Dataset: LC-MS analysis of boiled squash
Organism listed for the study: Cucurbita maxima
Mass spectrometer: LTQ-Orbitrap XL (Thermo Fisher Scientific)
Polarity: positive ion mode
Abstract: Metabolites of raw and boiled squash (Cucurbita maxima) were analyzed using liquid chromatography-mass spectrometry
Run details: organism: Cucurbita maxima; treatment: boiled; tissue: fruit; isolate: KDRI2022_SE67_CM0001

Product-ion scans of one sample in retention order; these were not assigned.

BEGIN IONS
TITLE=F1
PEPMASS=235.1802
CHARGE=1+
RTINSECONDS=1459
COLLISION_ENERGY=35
86.045 100
87.112 5
END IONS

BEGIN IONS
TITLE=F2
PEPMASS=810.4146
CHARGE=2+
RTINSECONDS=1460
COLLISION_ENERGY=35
308.236 5
666.086 27
679.222 5
680.069 85
680.905 12
722.786 26
728.135 8
736.356 100
737.044 88
787.814 15
788.594 17
793.154 14
794.031 4
994.349 8
1065.438 16
1066.525 7
1164.537 31
1165.547 18
1166.568 5
1221.557 14
1222.550 7
END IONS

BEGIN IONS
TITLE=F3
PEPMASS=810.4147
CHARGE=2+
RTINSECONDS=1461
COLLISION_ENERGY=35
308.239 5
665.872 16
666.535 14
679.799 54
680.687 38
722.652 21
727.646 4
736.392 100
737.048 76
788.105 31
789.047 5
792.833 6
793.707 6
994.393 7
1065.395 13
1066.498 6
1164.449 32
1165.506 19
1166.487 6
1221.515 13
1222.544 8
END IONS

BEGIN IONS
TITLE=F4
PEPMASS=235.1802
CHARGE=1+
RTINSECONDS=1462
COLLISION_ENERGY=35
86.050 100
87.133 5
END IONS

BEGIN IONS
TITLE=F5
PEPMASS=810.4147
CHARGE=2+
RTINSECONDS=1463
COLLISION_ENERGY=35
308.139 5
665.925 16
666.642 12
680.077 89
680.982 10
722.566 21
727.928 11
736.380 100
737.037 81
788.134 25
793.184 10
793.922 7
994.348 7
1065.383 12
1066.472 9
1164.521 29
1165.531 17
1166.573 6
1221.603 14
1222.615 10
END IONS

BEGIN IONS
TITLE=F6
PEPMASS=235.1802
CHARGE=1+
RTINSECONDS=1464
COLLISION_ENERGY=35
86.027 100
87.127 5
END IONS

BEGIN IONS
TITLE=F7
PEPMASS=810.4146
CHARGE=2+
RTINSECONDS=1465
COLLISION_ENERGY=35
308.238 4
666.118 25
679.870 58
680.527 38
722.627 22
727.631 7
736.271 100
737.033 93
787.798 17
788.571 16
793.500 10
994.407 7
1065.493 15
1066.440 5
1164.487 33
1165.534 19
1166.515 7
1221.521 15
1222.517 10
END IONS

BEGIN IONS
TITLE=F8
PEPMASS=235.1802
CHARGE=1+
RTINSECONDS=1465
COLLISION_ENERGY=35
86.054 100
87.132 5
END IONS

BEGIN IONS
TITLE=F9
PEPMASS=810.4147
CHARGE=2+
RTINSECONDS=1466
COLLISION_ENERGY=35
666.063 17
680.064 57
680.929 9
722.578 15
727.811 6
735.995 10
736.632 100
737.512 12
787.924 11
788.573 11
792.809 4
793.643 7
1065.396 7
1066.466 6
1164.448 21
1165.479 11
1221.544 10
1222.614 5
END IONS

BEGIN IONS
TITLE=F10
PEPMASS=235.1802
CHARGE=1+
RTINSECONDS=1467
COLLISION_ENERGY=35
86.072 100
87.139 5
END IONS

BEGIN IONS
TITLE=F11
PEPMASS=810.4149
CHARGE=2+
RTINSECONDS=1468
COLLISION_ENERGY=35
665.821 13
666.593 11
680.062 77
681.019 9
722.423 13
723.133 9
727.667 6
736.345 100
737.060 73
787.806 13
788.589 12
793.163 10
793.913 5
994.401 5
1065.462 13
1066.468 7
1164.468 31
1165.555 15
1166.510 4
1221.552 12
1222.525 9
END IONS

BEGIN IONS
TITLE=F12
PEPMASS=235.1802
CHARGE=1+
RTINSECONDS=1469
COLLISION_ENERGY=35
86.040 100
87.067 5
END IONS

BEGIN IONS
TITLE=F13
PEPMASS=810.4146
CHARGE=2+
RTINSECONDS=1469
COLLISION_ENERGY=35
666.058 17
680.032 55
681.041 9
722.320 9
723.108 7
727.674 7
736.555 100
737.435 17
788.099 17
788.985 4
793.453 7
1065.474 9
1066.448 5
1164.540 21
1165.537 12
1221.501 8
1222.484 6
END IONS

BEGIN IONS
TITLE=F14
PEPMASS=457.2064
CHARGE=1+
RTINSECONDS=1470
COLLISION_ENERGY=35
149.126 4
151.110 5
165.120 9
209.142 100
END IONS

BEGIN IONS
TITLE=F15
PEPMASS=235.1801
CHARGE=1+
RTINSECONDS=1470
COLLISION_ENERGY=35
86.021 100
87.064 5
END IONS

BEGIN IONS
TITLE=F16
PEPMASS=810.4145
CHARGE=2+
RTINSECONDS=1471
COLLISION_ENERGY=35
665.851 12
666.553 9
680.070 86
680.973 15
722.371 11
723.088 12
727.844 10
736.383 100
737.089 77
787.858 10
788.544 18
793.550 9
994.534 7
1065.437 14
1066.477 6
1164.473 30
1165.553 16
1166.529 7
1221.484 12
1222.504 9
END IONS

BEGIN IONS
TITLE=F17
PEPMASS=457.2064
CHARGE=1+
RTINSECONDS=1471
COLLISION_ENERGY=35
149.072 5
165.200 11
191.196 6
209.105 100
END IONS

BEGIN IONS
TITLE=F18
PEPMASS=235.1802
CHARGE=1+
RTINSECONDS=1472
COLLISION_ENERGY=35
86.020 100
87.072 5
END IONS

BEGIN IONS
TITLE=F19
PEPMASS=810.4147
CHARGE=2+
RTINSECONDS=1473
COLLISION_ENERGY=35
666.076 21
679.841 52
680.591 38
722.572 19
728.149 5
736.369 100
737.020 75
788.294 27
792.686 4
793.429 7
794.130 5
994.361 6
1065.406 11
1066.429 7
1164.469 29
1165.475 15
1166.399 6
1221.506 14
1222.637 8
END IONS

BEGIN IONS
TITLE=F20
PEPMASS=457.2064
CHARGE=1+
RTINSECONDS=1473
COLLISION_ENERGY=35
149.179 5
151.158 7
209.194 100
END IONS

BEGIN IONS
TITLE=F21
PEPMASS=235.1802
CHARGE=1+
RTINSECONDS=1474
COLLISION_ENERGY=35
86.079 100
87.042 4
END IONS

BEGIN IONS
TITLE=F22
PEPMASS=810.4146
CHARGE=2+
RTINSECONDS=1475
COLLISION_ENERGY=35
666.097 14
679.781 29
680.543 32
722.322 8
723.099 7
727.959 4
735.756 5
736.583 100
737.534 13
788.135 17
793.562 8
1065.540 9
1066.469 4
1164.495 19
1165.462 9
1221.466 7
1222.503 5
END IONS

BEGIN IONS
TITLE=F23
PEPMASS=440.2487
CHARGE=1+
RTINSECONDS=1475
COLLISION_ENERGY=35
144.990 8
162.890 16
216.861 11
222.939 5
225.146 8
241.012 12
243.078 16
255.127 5
258.912 56
273.029 10
276.970 17
294.276 14
294.922 100
312.862 6
422.697 5
END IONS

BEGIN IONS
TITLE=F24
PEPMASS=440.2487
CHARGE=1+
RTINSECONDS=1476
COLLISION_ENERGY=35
145.030 8
162.941 16
217.005 10
225.192 9
241.094 11
243.053 19
255.141 6
258.964 62
273.117 12
276.856 22
295.184 100
312.885 7
404.781 7
END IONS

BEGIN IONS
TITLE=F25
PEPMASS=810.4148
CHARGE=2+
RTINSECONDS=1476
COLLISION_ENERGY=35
665.990 15
679.946 56
722.340 11
736.481 100
788.049 20
792.910 4
793.596 4
801.694 4
994.421 5
1065.434 12
1164.501 25
1165.479 8
1221.475 12
1222.569 5
END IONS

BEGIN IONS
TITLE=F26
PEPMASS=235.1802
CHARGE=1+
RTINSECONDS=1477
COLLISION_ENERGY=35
86.064 100
87.113 5
END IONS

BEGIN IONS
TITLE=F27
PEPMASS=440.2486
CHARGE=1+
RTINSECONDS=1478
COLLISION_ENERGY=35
144.942 6
162.892 11
216.963 9
225.120 7
237.231 4
240.942 12
243.049 13
255.076 4
258.842 51
273.149 7
276.930 18
294.288 15
294.942 100
312.775 6
404.759 7
END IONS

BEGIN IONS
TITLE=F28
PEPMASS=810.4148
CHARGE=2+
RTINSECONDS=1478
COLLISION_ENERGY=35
665.835 14
679.789 49
680.418 15
722.596 13
736.482 100
787.836 14
788.510 5
793.269 10
801.736 7
994.426 6
1065.461 11
1164.485 25
1165.540 9
1221.496 10
1222.612 4
END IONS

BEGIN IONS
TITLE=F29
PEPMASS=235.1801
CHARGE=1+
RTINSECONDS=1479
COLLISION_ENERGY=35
86.032 100
87.046 5
END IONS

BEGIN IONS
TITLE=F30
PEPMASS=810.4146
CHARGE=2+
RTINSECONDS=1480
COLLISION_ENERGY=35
666.112 13
679.815 32
680.529 27
722.628 13
727.795 6
736.561 100
737.419 14
788.099 16
793.510 6
1065.449 9
1066.457 5
1164.549 19
1165.487 10
1221.520 9
1222.556 5
END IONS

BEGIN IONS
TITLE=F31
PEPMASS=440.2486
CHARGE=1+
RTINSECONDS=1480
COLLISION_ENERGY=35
144.991 6
162.907 19
207.126 4
216.956 9
222.978 5
225.152 8
237.184 4
240.925 13
243.271 11
255.232 4
258.977 54
273.078 11
276.882 21
294.363 18
294.984 100
END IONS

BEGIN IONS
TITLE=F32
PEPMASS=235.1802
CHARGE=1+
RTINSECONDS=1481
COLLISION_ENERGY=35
86.049 100
87.050 6
END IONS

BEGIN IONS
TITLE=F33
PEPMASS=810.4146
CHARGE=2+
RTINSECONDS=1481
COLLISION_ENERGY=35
666.044 15
680.032 52
681.007 10
722.641 14
727.828 8
736.600 100
737.562 15
788.007 17
793.106 5
1065.451 10
1066.420 5
1164.574 20
1165.500 12
1221.468 9
1222.476 7
END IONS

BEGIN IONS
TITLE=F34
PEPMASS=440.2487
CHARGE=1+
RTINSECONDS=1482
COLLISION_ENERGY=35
145.074 10
162.850 16
216.925 12
222.815 4
225.241 9
237.196 4
241.089 13
243.123 10
258.914 71
273.012 10
276.846 25
294.314 29
295.040 100
404.076 4
404.830 8
422.041 5
422.724 4
END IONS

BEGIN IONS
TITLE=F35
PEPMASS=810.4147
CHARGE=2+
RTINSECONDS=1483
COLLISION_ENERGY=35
666.108 21
667.035 7
679.764 52
680.528 51
722.738 24
728.051 8
736.365 100
737.021 92
788.116 30
789.024 6
793.068 13
994.585 4
1065.387 14
1066.499 8
1164.529 31
1165.538 19
1166.559 4
1221.544 15
1222.586 9
END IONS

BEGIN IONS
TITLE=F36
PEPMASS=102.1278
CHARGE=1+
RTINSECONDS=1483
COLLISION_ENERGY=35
58.073 8
74.037 100
84.106 7
85.090 32
END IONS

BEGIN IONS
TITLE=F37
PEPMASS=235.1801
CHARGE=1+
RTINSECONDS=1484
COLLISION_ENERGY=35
86.064 100
87.131 5
END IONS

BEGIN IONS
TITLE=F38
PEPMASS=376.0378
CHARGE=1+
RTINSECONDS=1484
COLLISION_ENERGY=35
307.949 100
308.957 7
END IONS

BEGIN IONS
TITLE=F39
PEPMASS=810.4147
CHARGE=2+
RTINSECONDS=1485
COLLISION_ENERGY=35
308.278 4
456.283 5
666.034 26
667.035 5
680.146 93
722.360 11
723.070 10
727.719 7
736.283 98
737.024 100
788.034 30
788.965 7
792.693 5
793.628 15
994.411 7
1065.432 17
1066.504 8
1164.465 34
1165.470 23
1166.595 7
1221.417 14
1222.518 8
END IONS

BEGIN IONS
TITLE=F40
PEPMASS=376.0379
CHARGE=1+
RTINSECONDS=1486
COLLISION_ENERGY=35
307.970 100
309.019 7
END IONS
